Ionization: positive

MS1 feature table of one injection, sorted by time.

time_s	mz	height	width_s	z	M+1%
61	476.166	3.0e1	6	-	-
61	537.082	2.5e1	5	-	-
61	997.064	1.6e1	5	-	-
62	147.072	2.8e1	4	-	-
62	455.105	2.8e1	6	-	-
62	133.061	1.4e1	7	-	-
63	805.187	2.6e1	3	-	-
63	776.104	2.5e1	5	-	-
63	836.131	2.0e1	5	-	-
63	489.201	1.8e1	3	-	-
63	115.038	1.4e1	6	-	-
63	396.035	4.9e1	8	-	-
63	495.014	3.8e1	13	-	-
63	275.997	3.6e1	3	-	-
63	738.140	2.8e1	4	-	-
63	576.098	1.7e1	6	-	-
63	348.074	1.6e1	6	-	-
63	175.117	1.5e1	6	-	-
63	875.086	1.4e1	5	-	-
63	613.151	1.4e1	5	-	-
64	455.018	2.6e1	4	-	-
64	325.109	1.8e1	3	-	-
64	265.013	3.3e1	4	-	-
64	494.021	2.5e1	8	-	-
65	138.053	1.9e1	5	-	-
65	537.079	1.5e1	6	-	-
66	123.049	2.0e1	3	-	-
67	494.009	2.0e1	3	-	-
68	147.079	2.2e1	5	-	-
68	115.042	1.5e1	5	-	-
68	130.051	5.8e1	15	-	-
68	463.072	2.2e1	6	-	-
68	553.045	1.7e1	3	-	-
69	277.972	5.4e1	4	-	-
69	322.971	2.7e1	3	-	-
69	366.108	2.5e1	6	-	-
69	264.022	2.2e1	3	-	-
69	531.071	1.9e1	5	-	-
69	837.123	1.5e1	2	-	-
69	368.009	1.4e1	6	-	-
70	275.995	3.9e1	5	-	-
70	324.006	2.2e1	3	-	-
70	306.001	1.7e1	6	-	-
70	189.041	1.7e1	4	-	-
71	215.017	1.3e1	3	-	-
72	384.079	1.8e1	5	-	-
72	275.990	4.2e1	7	-	-
72	230.995	2.6e1	8	-	-
73	157.014	2.3e1	4	-	-
74	143.035	1.4e1	7	-	-
75	363.001	5.3e1	5	-	-
75	396.033	3.8e1	7	-	-
75	276.117	6.1e1	3	-	-
75	123.046	3.2e1	8	-	-
75	138.055	1.6e1	10	-	-
76	139.008	2.8e1	3	-	-
76	147.075	2.3e1	13	-	-
76	113.966	2.2e1	13	-	-
76	130.970	1.4e1	9	-	-
76	495.013	2.6e1	7	-	-
76	486.031	1.4e1	8	-	-
77	128.952	2.4e1	9	-	-
77	397.030	2.2e1	8	-	-
78	383.077	6.3e1	4	-	-
78	275.996	4.1e1	7	-	-
78	396.042	4.1e1	4	-	-
78	189.042	1.6e1	4	-	-
79	514.128	5.7e1	3	-	-
79	127.040	2.6e1	9	-	-
79	145.968	1.8e1	6	-	-
79	460.204	3.5e1	4	-	-
79	101.022	1.6e1	5	-	-
79	115.040	1.5e1	20	-	-
80	152.057	5.6e1	3	-	-
80	308.093	4.6e1	3	-	-
80	279.036	1.7e1	5	-	-
80	544.069	1.6e1	5	1	45
80	157.015	3.8e1	5	-	-
80	112.050	2.9e1	2	-	-
80	113.032	1.3e1	2	-	-
81	161.094	4.8e1	4	-	-
81	124.041	3.8e1	3	-	-
81	589.076	1.9e1	14	-	-
81	366.107	1.8e1	4	-	-
82	437.979	1.7e1	5	-	-
84	165.057	4.8e1	7	-	-
84	104.054	2.5e1	7	-	-
85	382.082	3.4e1	3	-	-
85	349.068	1.7e1	5	-	-
86	157.012	2.6e1	3	-	-
86	158.964	2.5e1	14	-	-
86	130.969	2.1e1	8	-	-
87	286.970	1.3e1	4	-	-
87	141.961	3.0e1	15	-	-
87	382.088	2.2e1	4	-	-
87	113.966	1.8e1	8	-	-
87	432.976	1.3e1	5	-	-
88	261.058	4.9e1	4	-	-
88	453.965	2.0e1	3	-	-
89	222.064	4.0e1	4	-	-
89	463.981	1.9e1	5	-	-
90	405.980	6.4e1	4	-	-
90	125.023	5.9e1	3	-	-
90	450.978	5.5e1	5	-	-
90	170.021	2.3e1	3	-	-
90	405.988	6.1e1	4	-	-
90	141.019	6.0e1	4	-	-
90	143.034	5.7e1	4	-	-
90	451.987	3.3e1	4	-	-
90	187.022	2.7e1	3	-	-
90	147.079	1.5e1	4	-	-
91	247.134	2.7e1	2	-	-
91	175.029	2.5e1	10	-	-
91	682.913	2.1e1	3	-	-
91	439.991	4.2e1	2	-	-
91	248.038	3.4e1	5	-	-
91	189.126	2.4e1	3	-	-
91	435.978	2.3e1	5	-	-
91	175.025	2.3e1	3	-	-
91	683.914	2.1e1	2	-	-
91	187.108	1.9e1	3	-	-
91	591.070	1.7e1	6	-	-
92	157.015	6.6e1	5	-	-
92	406.148	3.7e1	3	-	-
92	335.947	3.7e1	5	-	-
92	261.056	3.7e1	9	-	-
92	407.031	3.4e1	6	-	-
92	263.956	3.3e1	4	-	-
92	248.031	3.2e1	4	-	-
92	589.073	2.8e1	5	-	-
92	588.064	2.5e1	5	-	-
92	289.984	2.0e1	4	-	-
92	187.113	1.8e1	8	-	-
92	287.979	2.4e1	4	-	-
92	568.142	1.8e1	5	-	-
93	673.185	5.1e1	5	-	-
93	201.960	3.0e1	7	-	-
93	348.077	3.7e1	6	-	-
95	128.956	2.9e1	3	-	-
95	153.041	2.7e1	9	-	-
95	396.039	1.7e1	3	-	-
96	128.952	2.9e1	5	-	-
96	256.133	2.6e1	5	-	-
97	211.969	2.0e1	6	-	-
97	256.127	2.6e1	7	-	-
98	228.967	3.1e1	3	-	-
98	139.001	1.6e1	4	-	-
98	158.963	3.5e1	7	-	-
98	261.062	2.1e1	3	-	-
99	121.067	1.7e1	9	-	-
99	228.970	3.4e1	5	-	-
100	524.201	1.8e1	4	-	-
100	158.965	4.4e1	6	-	-
101	143.963	1.6e1	7	-	-
101	365.108	2.6e1	10	-	-
102	166.061	2.8e1	6	-	-
102	130.968	3.6e1	24	-	-
103	147.046	1.5e1	5	-	-
104	145.932	2.0e1	8	-	-
105	141.959	4.7e1	6	-	-
105	143.962	2.4e1	4	-	-
106	128.954	3.6e1	17	-	-
106	186.955	1.8e1	7	-	-
108	348.065	3.3e1	7	-	-
109	158.964	4.5e1	8	-	-
109	124.050	4.1e1	5	1	12
109	121.065	2.8e1	5	-	-
109	323.588	1.5e1	4	-	-
109	212.053	1.4e1	4	-	-
110	385.087	6.0e1	3	-	-
110	696.077	5.7e1	4	1	48
110	538.128	3.8e1	3	-	-
110	313.573	2.3e1	4	-	-
110	143.958	1.4e1	6	-	-
110	323.579	2.6e1	3	-	-
110	816.286	2.2e1	4	-	-
110	337.090	1.9e1	3	-	-
112	261.056	3.2e1	3	-	-
112	416.014	1.6e1	4	-	-
113	213.982	2.6e1	5	-	-
113	219.052	1.7e1	3	-	-
113	189.959	4.4e1	4	-	-
113	217.952	2.8e1	6	-	-
114	269.161	6.2e1	4	-	-
114	666.068	6.1e1	3	1	40
114	538.128	4.7e1	3	-	-
114	275.018	2.9e1	6	-	-
114	409.088	2.6e1	4	-	-
114	535.189	1.7e1	6	-	-
114	381.080	1.7e1	3	-	-
114	145.015	1.6e1	5	-	-
114	269.565	1.5e1	4	-	-
114	259.043	6.5e1	4	-	-
114	166.060	6.0e1	10	-	-
114	407.995	5.3e1	3	-	-
114	298.569	3.6e1	4	-	-
114	275.567	3.5e1	3	-	-
114	308.577	3.3e1	2	2	62
114	347.055	2.0e1	3	-	-
115	152.056	5.3e1	4	-	-
